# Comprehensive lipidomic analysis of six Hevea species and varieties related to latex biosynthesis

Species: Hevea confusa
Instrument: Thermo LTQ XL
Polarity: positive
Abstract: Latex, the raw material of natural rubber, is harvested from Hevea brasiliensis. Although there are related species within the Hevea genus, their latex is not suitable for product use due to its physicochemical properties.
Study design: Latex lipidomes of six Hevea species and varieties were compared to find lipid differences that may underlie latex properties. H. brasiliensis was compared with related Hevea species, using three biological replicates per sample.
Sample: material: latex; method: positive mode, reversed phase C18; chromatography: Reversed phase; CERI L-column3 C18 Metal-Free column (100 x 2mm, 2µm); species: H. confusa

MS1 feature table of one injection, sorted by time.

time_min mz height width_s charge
23.74 980.3 1.5e5 15 -
23.74 429.1 3.4e4 15 -
23.74 503.1 2.7e4 15 1
23.74 355.1 2.6e4 23 -
23.74 1074.8 2.0e4 16 1
23.74 964.3 1.3e4 12 -
23.74 281.1 1.2e4 20 -
23.81 1079.8 1.0e4 16 -
23.88 1198.9 1.4e4 16 1
23.88 1203.8 1.4e4 16 1
23.94 884.7 2.7e4 16 1
23.94 906.7 2.0e4 12 -
23.94 1010.8 1.1e4 16 -
23.94 716.6 9.4e3 12 -
23.94 1039.8 8.9e3 24 -
24.01 699.6 6.3e4 16 1
24.01 782.7 3.2e4 20 1
24.01 1229.9 3.1e4 24 1
24.01 1224.9 3.0e4 24 1
24.01 754.6 2.3e4 16 1
24.28 1050.8 1.6e4 16 -
24.35 281.1 1.0e4 33 -
24.35 1055.8 8.6e3 16 -
24.42 1055.3 2.3e5 16 1
24.42 355.1 2.7e4 20 -
24.42 503.1 2.0e4 16 -
24.42 429.1 1.9e4 24 1
24.42 1037.3 1.9e4 16 1
24.42 341.1 9.3e3 53 -
24.49 865.7 2.2e5 20 1
24.49 860.7 1.7e5 20 1
24.49 888.8 1.7e5 20 1
24.49 881.7 7.5e4 20 1
24.49 1076.8 2.7e4 20 1
24.49 1081.8 1.2e4 20 -
24.56 751.6 5.2e4 16 1
24.56 397.4 4.8e4 16 -
24.56 935.7 3.7e4 16 1
24.56 1200.9 2.3e4 16 1
24.56 980.8 2.0e4 16 -
